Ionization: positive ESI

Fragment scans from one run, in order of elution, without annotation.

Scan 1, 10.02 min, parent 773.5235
773.5176	100
771.0400	12
770.0109	7
769.8634	10
769.5236	8
738.5291	7
728.9904	6
365.1733	6
327.2384	7
309.2808	17

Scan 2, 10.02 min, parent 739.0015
739.0024	100
737.4890	11
737.3514	9
736.9897	21
736.4721	11
718.7307	7
696.2082	7
492.9877	15
309.2834	8
232.1291	7

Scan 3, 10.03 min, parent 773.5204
773.5208	100
771.5270	11
771.0491	6
769.8630	6
769.5011	9
518.9776	4
370.1808	4
309.2751	10
291.2159	4
110.0694	4

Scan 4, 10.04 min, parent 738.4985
738.5010	100
736.0403	8
735.4962	9
685.4357	7
680.8000	7
365.7478	7
309.2715	11
191.0293	8
179.0674	8
117.0894	9

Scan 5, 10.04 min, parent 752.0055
752.0065	100
750.4963	11
749.8297	16
749.5079	16
749.1770	12
749.0165	12
748.5182	13
495.2983	11
309.2805	28
283.2594	11

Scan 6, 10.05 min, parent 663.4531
663.4557	100
607.3932	39
552.3345	20
551.3299	39
496.2829	35
495.2670	70
439.1992	42
384.1351	13
383.1402	38
327.0760	46

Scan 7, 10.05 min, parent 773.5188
773.5215	100
771.9736	6
771.5138	5
771.1772	5
771.0397	8
770.5263	6
769.1752	6
738.4982	5
437.2321	7
309.2784	11

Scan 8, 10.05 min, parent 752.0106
752.0089	100
750.0332	9
749.8596	11
749.4951	8
748.5945	8
748.5312	6
435.9544	6
309.2782	9
283.2704	6
87.0523	8

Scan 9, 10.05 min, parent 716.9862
716.9872	100
715.4779	21
713.4728	14
583.9120	14
574.8298	11
563.3676	12
496.2533	12
439.1977	39
309.2771	20
167.1341	13

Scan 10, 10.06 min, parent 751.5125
751.5084	100
749.8421	9
749.5111	21
749.0177	8
716.9846	7
685.4417	11
310.2773	8
309.2798	19
186.1258	7
87.0563	9

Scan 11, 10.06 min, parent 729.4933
729.4957	7
687.4430	11
686.4379	61
685.4376	100

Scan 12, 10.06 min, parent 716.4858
716.4904	100
714.4741	22
583.3882	12
551.3257	12
532.0187	13
521.0535	14
495.2731	23
327.0725	13
307.2823	12
272.1768	14

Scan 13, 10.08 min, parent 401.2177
399.3109	100
389.6989	12
354.1784	13
353.6753	24
353.1804	15
352.6786	90
344.6561	11
291.0800	11
222.0169	13
115.9662	13

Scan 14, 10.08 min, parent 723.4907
686.4413	28
685.4352	100
664.4598	9
663.4509	20
607.3878	7
551.3275	7
495.2682	12
439.2028	10
383.1422	5

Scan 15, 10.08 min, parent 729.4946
729.4896	8
687.4434	15
686.4392	67
685.4344	100

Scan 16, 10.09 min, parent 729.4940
729.4929	12
687.4438	10
686.4399	50
685.4368	100

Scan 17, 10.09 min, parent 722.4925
686.4409	36
685.4362	100
664.4548	12
663.4550	28
607.3872	10
551.3306	12
496.2684	8
495.2674	14
439.2020	15
383.1425	7

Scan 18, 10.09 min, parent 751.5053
751.5073	100
749.8593	6
749.4919	12
745.6821	6
691.4141	5
551.3181	9
546.3604	5
309.2973	7
115.0723	5
87.0502	9

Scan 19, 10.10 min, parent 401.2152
401.2120	12
399.3055	100
389.7092	13
361.1942	13
360.2062	10
353.1810	27
352.6748	62
325.1488	17
222.0198	13
117.9588	13

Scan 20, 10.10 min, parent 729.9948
729.9963	43
726.4966	4
726.1771	5
687.4438	19
686.4408	79
685.4355	100
309.2816	5

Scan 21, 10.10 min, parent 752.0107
752.0068	100
750.4935	6
750.1609	7
749.8422	8
749.5036	11
686.4447	4
397.0215	4
310.2924	4
309.2845	14
87.0506	5

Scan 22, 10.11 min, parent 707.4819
707.4810	100
705.8012	5
705.4901	7
704.4941	9
676.7944	6
672.4620	5
670.4410	6
309.2831	10
214.1320	5
137.1064	6

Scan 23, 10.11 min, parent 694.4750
694.4677	100
691.9871	16
691.5005	14
691.0025	15
664.4156	12
419.3003	10
309.2799	22
259.8484	11
195.1474	14
175.1291	10

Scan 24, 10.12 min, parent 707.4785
707.4794	100
705.0033	15
467.3046	4
438.2907	4
316.2155	4
259.1682	4
233.1743	4
186.1225	6
175.1300	7
117.0900	4

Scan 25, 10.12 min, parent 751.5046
751.5058	100
749.8471	8
749.5276	15
749.4871	8
747.5231	5
694.4554	5
583.3957	5
493.6609	6
309.2789	5
87.0524	9

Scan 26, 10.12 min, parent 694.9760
694.9728	100
693.4690	30
692.6234	11
691.4854	11
309.2822	10
302.7031	12
273.1923	10
207.0334	10
175.1319	14
81.0296	11

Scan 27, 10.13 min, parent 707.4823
707.4847	100
705.8228	6
705.5115	5
705.0018	10
704.4905	6
309.2793	8
267.1733	6
247.8344	7
215.1467	6
186.1225	6

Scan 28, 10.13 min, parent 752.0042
752.0080	100
750.1691	6
749.5252	5
749.0312	7
748.5089	6
612.9137	6
435.9533	4
410.2519	5
309.2814	9
87.0560	10

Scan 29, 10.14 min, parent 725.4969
725.4909	40
723.9869	22
723.5240	10
687.4564	12
686.4369	41
685.4328	100
664.4644	7
663.4504	25
495.2650	6
309.2764	9

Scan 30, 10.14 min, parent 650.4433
650.4458	100
648.4463	30
647.9395	12
565.3774	10
440.3634	10
373.2542	11
365.1891	10
264.2692	13
208.9625	9
173.0691	11

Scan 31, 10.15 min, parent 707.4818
707.4802	100
705.5096	4
704.8336	5
704.4684	5
584.3817	3
495.2731	3
365.7510	4
309.2770	7
293.1964	4
283.2607	4

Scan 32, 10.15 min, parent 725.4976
725.4936	48
723.9943	10
723.7400	14
722.5055	16
687.4410	15
686.4444	35
685.4381	100
663.4574	21
439.1975	11
186.1373	9

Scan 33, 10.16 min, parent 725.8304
725.8301	85
724.2498	13
723.9874	16
723.7508	9
723.4938	13
723.0958	12
686.4467	50
685.4413	100
664.4796	10
663.4511	19

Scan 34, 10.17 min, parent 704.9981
702.2587	69
701.9882	73
621.9562	100
521.0178	71
377.2528	92
309.2826	81
273.8482	77
271.1785	71
267.8430	71
123.0518	100

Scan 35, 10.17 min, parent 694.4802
694.4702	100
692.9501	11
692.7477	10
692.6701	15
675.6382	10
636.0496	12
325.8967	10
322.2153	10
309.2761	11
254.1696	10

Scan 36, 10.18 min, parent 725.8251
725.8293	100
724.2485	27
724.0008	16
723.7446	10
723.4788	9
687.4675	11
686.4479	48
685.4364	93
663.4572	10
496.8323	11

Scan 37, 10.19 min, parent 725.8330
725.8328	100
723.9830	26
723.8979	10
723.7028	16
723.4950	23
686.4351	31
685.4391	56
663.4473	9
186.1206	10
117.0916	14

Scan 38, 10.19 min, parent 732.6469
730.9928	15
730.5735	8
730.4977	67
730.3673	5
730.1439	8
729.9965	100
729.4955	100
723.7379	6
707.4804	6
283.2019	6

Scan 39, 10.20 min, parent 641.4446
641.4412	100
639.6949	13
620.3294	13
564.4644	16
559.9361	13
558.0234	16
433.7888	19
367.1743	12
309.2728	12
216.1472	12

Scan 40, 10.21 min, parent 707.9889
707.9866	100
706.4769	53
706.1500	31
705.5023	9
705.0046	8
551.3243	9
550.7037	9
462.2067	9
336.7226	8
264.1634	9

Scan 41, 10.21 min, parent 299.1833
299.1823	100
297.2461	9
297.1778	6
297.1328	5
283.1708	12
256.1507	6
254.0455	5
251.9993	5
201.0999	5
184.9801	5

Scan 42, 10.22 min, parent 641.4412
641.4411	100
639.4922	7
638.4957	12
638.3651	9
618.1284	11
594.9661	8
392.2572	7
390.1307	7
303.1288	7
278.1852	7

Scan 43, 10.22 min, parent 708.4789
706.8148	97
706.6351	43
706.4840	100
706.1326	78
705.4093	47
692.6694	44
629.0900	52
309.2820	42
195.8035	43
137.1051	58

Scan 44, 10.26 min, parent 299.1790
299.1808	100
270.8946	5
253.1733	9
240.9048	6
234.9947	6
187.1217	9
143.1103	5
131.0733	8
118.9584	7
117.9586	5

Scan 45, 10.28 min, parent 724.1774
724.1744	24
722.4337	23
721.5708	23
709.7411	35
686.4346	23
685.4321	100
612.4193	23
510.3219	22
305.8779	26
81.0317	21

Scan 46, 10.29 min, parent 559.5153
559.5188	100
557.4017	7
557.2954	15
293.1878	6
278.1476	8
237.1407	6
217.1036	8
165.0902	6
97.1039	7
96.9188	7

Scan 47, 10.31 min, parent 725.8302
725.8297	100
724.2428	4
724.1808	7
724.0140	5
723.6837	5
723.4909	5
686.4493	6
685.4434	10
371.2395	4
175.1312	4

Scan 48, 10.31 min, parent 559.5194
559.5189	100
557.9449	7
533.8533	8
512.0392	6
337.1241	7
331.0305	8
297.0035	7
229.0453	7
217.0499	6
178.9866	7

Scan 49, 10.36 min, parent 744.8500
744.8397	100
743.2578	21
743.2103	14
743.0316	13
742.4865	14
741.4465	14
552.3535	14
473.9865	21
370.2322	14
101.0947	16

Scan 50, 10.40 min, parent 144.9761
131.9609	71
123.9633	6
121.9651	100

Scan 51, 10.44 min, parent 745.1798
745.1793	100
743.5291	12
743.2466	23
737.5419	11
554.8757	10
503.3186	10
318.2026	16
264.1783	16
247.8295	16
186.1256	12

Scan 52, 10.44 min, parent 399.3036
399.3065	100
397.2781	14
397.1738	8
352.6873	11
216.0753	7
177.0900	8
173.0749	13
123.0433	9
117.9632	7
115.9631	25

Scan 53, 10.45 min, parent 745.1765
745.1799	100
743.4794	12
743.2544	10
742.9994	11
742.4844	9
742.4018	13
730.7214	8
267.1837	9
175.1339	11
173.0756	8

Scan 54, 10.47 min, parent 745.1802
745.1785	100
743.5212	10
743.2043	6
677.4365	6
454.9563	4
438.2910	8
409.2735	5
319.1545	5
286.8553	6
103.0693	4

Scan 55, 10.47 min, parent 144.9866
133.9570	5
131.9608	42
123.9654	4
121.9649	100
